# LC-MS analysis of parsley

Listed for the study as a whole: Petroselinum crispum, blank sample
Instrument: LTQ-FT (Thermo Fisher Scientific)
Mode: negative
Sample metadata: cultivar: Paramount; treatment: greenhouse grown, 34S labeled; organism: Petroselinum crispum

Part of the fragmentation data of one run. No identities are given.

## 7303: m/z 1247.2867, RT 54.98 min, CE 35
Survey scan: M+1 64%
429.440:3 581.486:2 594.918:1 640.156:8 654.472:3 758.314:2 904.177:3 912.317:3 931.367:3 1015.521:2 1051.453:2 1085.487:3 1096.130:2 1148.382:2 1161.346:14 1203.291:100 1214.244:2 1228.380:10 1229.575:7

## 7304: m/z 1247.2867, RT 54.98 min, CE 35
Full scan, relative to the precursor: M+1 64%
653.520:3 676.673:4 870.466:6 917.955:26 1024.628:4 1103.320:7 1161.442:3 1162.267:15 1171.309:4 1203.225:5 1204.240:100 1216.351:3 1229.081:3 1230.547:3

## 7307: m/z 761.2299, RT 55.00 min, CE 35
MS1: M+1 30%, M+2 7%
269.159:23 449.362:1 473.184:2 491.321:1 527.261:4 545.281:6 563.175:4 587.187:100 588.216:2 589.248:1 599.270:1 605.131:21 701.142:39 716.326:2 717.263:2 719.163:100 743.199:2

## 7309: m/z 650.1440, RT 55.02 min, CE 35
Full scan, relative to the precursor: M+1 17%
287.104:1 293.296:3 297.100:3 313.114:4 337.351:2 355.047:1 383.264:2 425.666:1 442.194:2 473.476:100 474.445:13 482.273:4 491.562:3 492.860:2 499.016:3 500.592:2 503.711:3 516.197:2 517.496:10 525.610:3 530.464:2 542.824:2 547.404:2 587.521:8 590.189:1 605.285:6 606.197:4 607.371:4 611.623:3 613.452:4 619.279:1 622.441:1 629.979:6 631.287:17 632.398:5 639.483:2

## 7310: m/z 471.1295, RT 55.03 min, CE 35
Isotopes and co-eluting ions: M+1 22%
145.059:9 146.090:3 162.992:77 164.030:34 289.073:2 290.077:2 307.152:87 308.127:100 309.129:1 325.088:1 326.200:5 427.400:21 428.271:78

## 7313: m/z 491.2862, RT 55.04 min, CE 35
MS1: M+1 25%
431.320:91 445.428:1 449.370:100

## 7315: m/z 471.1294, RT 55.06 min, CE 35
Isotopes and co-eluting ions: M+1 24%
145.086:4 162.969:59 163.955:9 289.198:2 307.132:100 308.154:25 325.143:2 427.225:49 428.273:20

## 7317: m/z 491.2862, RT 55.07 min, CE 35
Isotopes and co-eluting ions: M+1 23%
287.256:6 431.324:90 445.350:1 449.320:100 473.159:2

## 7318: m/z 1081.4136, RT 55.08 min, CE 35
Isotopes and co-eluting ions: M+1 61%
475.483:6 488.598:9 493.938:5 504.433:18 522.589:6 545.288:9 587.062:9 588.223:16 605.230:22 607.388:13 615.271:4 620.283:11 745.283:10 772.340:10 821.454:7 857.248:5 868.425:3 889.295:4 904.043:40 905.311:75 919.687:26 935.402:5 952.323:6 979.237:11 1003.271:5 1021.313:38 1037.510:100 1048.402:9 1051.438:15 1063.454:47

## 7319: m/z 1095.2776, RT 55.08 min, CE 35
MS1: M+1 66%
304.802:5 505.402:6 515.115:18 530.880:12 587.724:4 611.404:5 787.384:6 800.185:13 888.555:11 908.810:4 915.058:14 919.062:48 933.272:17 989.536:4 1014.992:9 1032.630:10 1042.079:27 1050.210:10 1051.436:100 1072.731:7 1076.463:39 1095.293:13

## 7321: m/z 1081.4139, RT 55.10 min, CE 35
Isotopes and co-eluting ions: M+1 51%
306.931:13 417.117:25 493.692:6 495.478:6 535.289:12 545.330:35 587.166:8 590.197:6 605.208:8 609.104:9 635.004:6 647.528:11 681.162:15 711.329:7 755.629:5 791.504:4 808.283:9 836.687:16 890.595:7 905.031:100 905.642:71 910.607:5 917.479:5 922.919:10 947.155:12 985.135:9 993.606:7 1018.971:7 1021.349:24 1023.327:12 1036.846:20 1037.603:28 1039.386:9 1051.041:14 1062.575:10 1063.538:31

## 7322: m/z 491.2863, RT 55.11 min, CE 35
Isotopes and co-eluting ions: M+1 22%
287.342:4 301.299:1 431.350:94 445.311:1 449.313:100

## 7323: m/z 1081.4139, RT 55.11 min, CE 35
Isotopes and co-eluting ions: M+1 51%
398.794:14 414.041:11 449.494:16 493.103:13 545.046:22 563.251:13 563.965:33 564.586:5 587.307:17 588.268:28 763.216:6 865.373:7 888.974:11 905.601:32 906.606:72 917.325:22 948.173:8 971.133:14 988.332:10 996.097:6 1020.300:11 1038.439:100 1060.299:64 1063.799:23 1064.589:13

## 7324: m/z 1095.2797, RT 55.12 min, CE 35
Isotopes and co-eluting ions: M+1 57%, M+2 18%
581.535:25 623.302:22 630.196:10 726.396:25 730.620:14 801.750:43 853.177:16 913.483:29 918.308:18 919.632:10 929.760:28 952.867:9 971.409:43 997.675:25 1007.495:30 1013.061:15 1033.326:36 1035.516:26 1049.801:14 1051.413:100 1053.089:8 1059.409:52 1076.234:29 1077.343:51

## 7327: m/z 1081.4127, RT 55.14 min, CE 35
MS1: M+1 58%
473.112:21 515.303:9 517.210:11 535.780:49 545.106:29 551.170:9 563.190:45 587.030:24 605.346:25 631.024:8 750.516:9 773.567:13 868.792:8 901.271:18 904.837:62 905.608:39 958.477:11 995.812:7 1019.353:11 1021.062:21 1023.275:7 1034.327:6 1036.795:30 1037.432:63 1050.912:13 1056.360:9 1061.600:8 1063.258:100 1063.922:32

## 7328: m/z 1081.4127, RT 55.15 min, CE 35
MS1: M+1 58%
397.236:7 506.509:12 537.512:6 631.936:11 773.070:9 905.760:83 906.510:100 918.329:10 925.045:10 996.191:29 1020.670:8 1038.272:88 1040.174:55 1044.049:8 1050.639:14 1064.270:42

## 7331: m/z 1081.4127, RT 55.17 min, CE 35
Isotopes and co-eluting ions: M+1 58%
299.256:11 352.997:19 485.030:11 507.448:11 561.195:10 564.994:65 593.425:31 595.415:10 598.969:21 651.211:11 676.738:12 757.358:76 761.100:12 775.168:39 783.205:14 817.078:21 825.454:23 832.928:12 854.388:9 867.879:14 885.081:14 906.409:25 987.461:14 997.195:62 1021.533:28 1039.465:100 1040.486:9 1047.022:9 1051.495:22

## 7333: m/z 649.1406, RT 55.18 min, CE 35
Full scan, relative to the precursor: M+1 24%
283.107:1 313.150:4 415.315:3 417.160:2 473.258:22 485.222:1 498.997:2 514.091:1 517.417:2 522.824:1 524.202:1 531.142:1 569.102:1 572.335:2 573.355:2 586.201:1 587.988:9 589.150:4 599.108:2 602.506:5 603.447:2 604.617:13 605.228:100 606.224:2 607.197:5 613.288:1 616.175:5 617.046:2 622.938:1 626.799:4 630.323:11 631.247:12

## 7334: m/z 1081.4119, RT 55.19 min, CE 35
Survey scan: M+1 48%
361.991:7 473.469:4 527.123:6 545.271:14 563.226:22 564.265:15 586.896:14 605.236:11 632.184:6 648.375:31 660.064:14 764.226:37 774.610:4 831.958:8 852.883:6 886.454:6 892.435:14 906.040:52 906.641:28 917.675:11 920.292:7 928.161:15 936.189:3 938.575:7 948.377:12 963.716:16 994.381:12 995.029:15 996.346:18 1004.091:7 1037.973:100 1038.791:32 1051.979:9 1064.768:6

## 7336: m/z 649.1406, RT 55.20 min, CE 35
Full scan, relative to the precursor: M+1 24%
272.219:3 300.030:4 310.068:4 313.023:6 314.203:3 319.768:4 328.782:4 377.178:9 417.111:12 454.176:4 469.507:4 473.323:100 474.438:24 486.165:7 491.189:6 500.287:6 509.412:9 517.356:5 531.186:13 548.352:3 560.237:4 576.322:5 587.091:9 589.098:7 590.134:7 604.517:12 605.366:17 606.263:91 608.388:19 614.106:3 618.221:3 627.002:4 628.234:26 631.338:36 632.406:46 633.521:4

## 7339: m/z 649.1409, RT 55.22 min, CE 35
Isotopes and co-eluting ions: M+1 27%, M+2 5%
307.711:2 313.144:6 355.046:1 416.977:1 464.350:1 472.524:1 473.404:12 523.342:2 530.406:2 544.266:1 561.023:2 569.258:1 573.386:1 580.216:1 586.002:2 588.185:6 589.390:4 602.287:3 603.229:3 604.026:4 605.181:100 606.197:7 606.881:2 607.510:2 612.370:2 613.495:1 615.876:3 616.683:2 626.395:3 627.499:2 630.411:9 631.456:8

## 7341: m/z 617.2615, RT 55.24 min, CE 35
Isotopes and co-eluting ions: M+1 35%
269.166:2 439.352:2 511.364:1 537.299:6 555.245:13 563.345:2 569.240:2 573.316:6 581.301:17 584.354:9 599.203:100

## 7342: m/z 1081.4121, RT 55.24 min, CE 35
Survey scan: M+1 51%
407.967:5 413.393:8 471.355:15 495.557:14 507.262:6 516.981:7 545.062:6 547.293:12 563.113:73 565.299:6 588.244:6 589.223:21 629.105:10 630.695:14 639.179:12 673.533:7 742.840:5 757.201:27 758.329:29 775.130:48 817.070:8 889.543:6 902.940:21 921.345:10 923.157:9 959.665:7 997.108:100 1007.256:5 1022.606:10 1023.232:21 1039.262:49 1050.843:6 1051.735:5 1075.068:15

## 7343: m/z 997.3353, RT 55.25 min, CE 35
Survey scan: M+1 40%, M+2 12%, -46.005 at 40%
499.206:13 524.983:100 542.951:13 547.394:14 563.138:17 564.403:18 587.268:27 635.537:24 655.324:29 667.021:32 670.174:13 671.117:25 686.967:24 689.089:17 697.222:16 726.671:12 730.256:14 735.570:25 745.275:18 769.247:18 791.439:41 800.278:12 817.084:29 833.243:13 853.161:35 855.487:31 862.419:12 879.498:15 887.096:17 899.774:21 921.115:12 949.526:31 953.157:53 965.291:36 979.530:58 980.209:14

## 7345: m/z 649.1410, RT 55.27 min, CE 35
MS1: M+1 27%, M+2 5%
313.190:2 330.316:1 355.294:1 399.340:2 417.275:2 418.304:2 473.331:5 491.369:1 523.099:2 569.254:2 579.961:1 582.181:1 587.628:2 588.350:4 589.340:2 602.372:3 605.128:100 606.044:1 607.099:2 613.340:3 614.898:2 618.867:2 626.451:2 630.383:8 631.331:8 632.282:1

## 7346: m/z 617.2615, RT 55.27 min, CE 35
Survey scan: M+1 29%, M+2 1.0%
269.338:2 313.185:1 314.218:1 439.449:1 473.426:1 480.467:1 511.272:1 537.332:7 555.318:13 563.375:2 566.272:1 569.311:2 573.424:5 581.371:18 584.222:8 587.192:1 599.221:100

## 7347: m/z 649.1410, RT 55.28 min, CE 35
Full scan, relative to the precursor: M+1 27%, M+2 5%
297.184:5 313.274:6 349.243:3 357.362:3 404.316:3 417.242:20 446.443:3 463.426:6 472.679:5 473.335:34 474.100:4 488.288:5 491.228:4 502.256:4 505.481:4 511.049:3 544.145:3 550.048:4 563.256:4 573.512:3 577.251:4 587.312:6 589.714:3 595.161:4 603.324:3 605.092:11 606.267:100 613.503:3 614.535:6 617.302:10 620.581:4 627.394:11 628.075:5 631.184:37 632.322:22 640.782:9

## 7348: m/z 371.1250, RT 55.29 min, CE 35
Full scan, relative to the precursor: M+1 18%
152.108:7 162.019:10 206.003:28 218.002:6 299.183:8 313.104:2 325.274:1 327.220:39 339.182:2 341.222:1 343.153:100 343.982:1 353.284:3

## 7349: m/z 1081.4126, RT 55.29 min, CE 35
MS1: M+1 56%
308.249:9 353.103:11 421.272:6 427.669:4 433.249:6 441.422:10 455.546:5 518.046:6 563.173:44 563.789:17 564.927:38 611.296:7 630.325:7 632.103:6 742.730:8 757.177:23 775.461:7 792.761:18 807.462:15 815.370:7 847.256:7 873.410:7 885.586:6 906.570:6 916.361:7 919.379:5 920.803:11 937.510:8 951.321:12 997.028:45 1032.048:5 1038.834:100 1040.366:8 1047.380:9 1064.677:13 1065.536:41

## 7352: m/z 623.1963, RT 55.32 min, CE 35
179.081:4 202.984:3 221.142:3 240.210:2 241.083:1 255.087:3 256.132:1 271.153:3 284.063:13 285.139:52 299.142:71 300.058:7 307.147:1 315.157:42 323.178:100 327.202:1 337.083:2 355.141:2 373.202:6 399.158:13 417.283:30 429.145:1 443.207:2 447.193:7 461.237:9 477.131:3 576.769:1 579.202:67 605.237:42
